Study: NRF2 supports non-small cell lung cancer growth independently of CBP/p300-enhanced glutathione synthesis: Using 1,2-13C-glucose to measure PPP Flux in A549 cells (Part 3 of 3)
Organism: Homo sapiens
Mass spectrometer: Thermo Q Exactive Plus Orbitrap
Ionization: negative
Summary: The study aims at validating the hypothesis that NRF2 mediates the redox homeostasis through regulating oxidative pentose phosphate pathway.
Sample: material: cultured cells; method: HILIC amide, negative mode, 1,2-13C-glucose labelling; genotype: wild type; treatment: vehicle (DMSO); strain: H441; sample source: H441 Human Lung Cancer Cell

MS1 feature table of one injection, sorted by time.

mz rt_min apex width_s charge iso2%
94.924 2.91 1.3e7 2 - -
92.927 2.96 2.1e7 1 - -
94.924 2.97 1.5e7 3 - -
94.924 3.00 1.7e7 2 - -
94.924 3.06 1.9e7 3 - -
94.924 3.07 2.0e7 3 - -
92.927 3.08 2.9e7 3 - -
273.128 3.08 1.8e7 2 1 5
94.924 3.09 1.9e7 2 - -
96.968 3.09 6.4e6 1 - -
258.056 3.10 5.5e6 3 1 8
152.001 3.13 1.8e7 1 - -
124.990 3.14 7.6e6 3 - -
128.034 3.14 5.7e6 13 1 -
152.001 3.15 2.6e7 1 1 4
241.119 3.15 2.3e7 2 1 -
216.124 3.15 1.6e7 3 1 -
137.986 3.15 5.4e7 2 1 4
92.927 3.15 3.7e7 2 - -
94.924 3.15 2.6e7 3 - -
145.013 3.15 1.2e7 1 1 -
159.029 3.15 1.1e7 2 1 -
144.029 3.15 8.2e6 2 1 -
148.006 3.15 8.1e6 2 1 5
208.061 3.15 6.5e6 2 1 -
91.030 3.16 9.9e7 1 - -
261.055 3.16 2.1e7 2 1 11
208.028 3.16 1.4e7 2 1 5
178.017 3.16 9.4e6 2 1 5
187.061 3.16 7.2e6 2 1 14
89.023 3.16 1.7e8 1 1 -
131.009 3.16 1.5e7 2 1 -
526.166 3.16 5.2e6 3 1 -
189.048 3.16 4.0e7 2 1 28
187.041 3.16 3.1e7 2 1 8
223.019 3.16 3.0e7 2 1 28
221.012 3.16 2.5e7 2 1 -
300.996 3.16 1.0e7 2 - -
188.052 3.16 9.9e6 2 1 31
298.990 3.16 8.9e6 2 - -
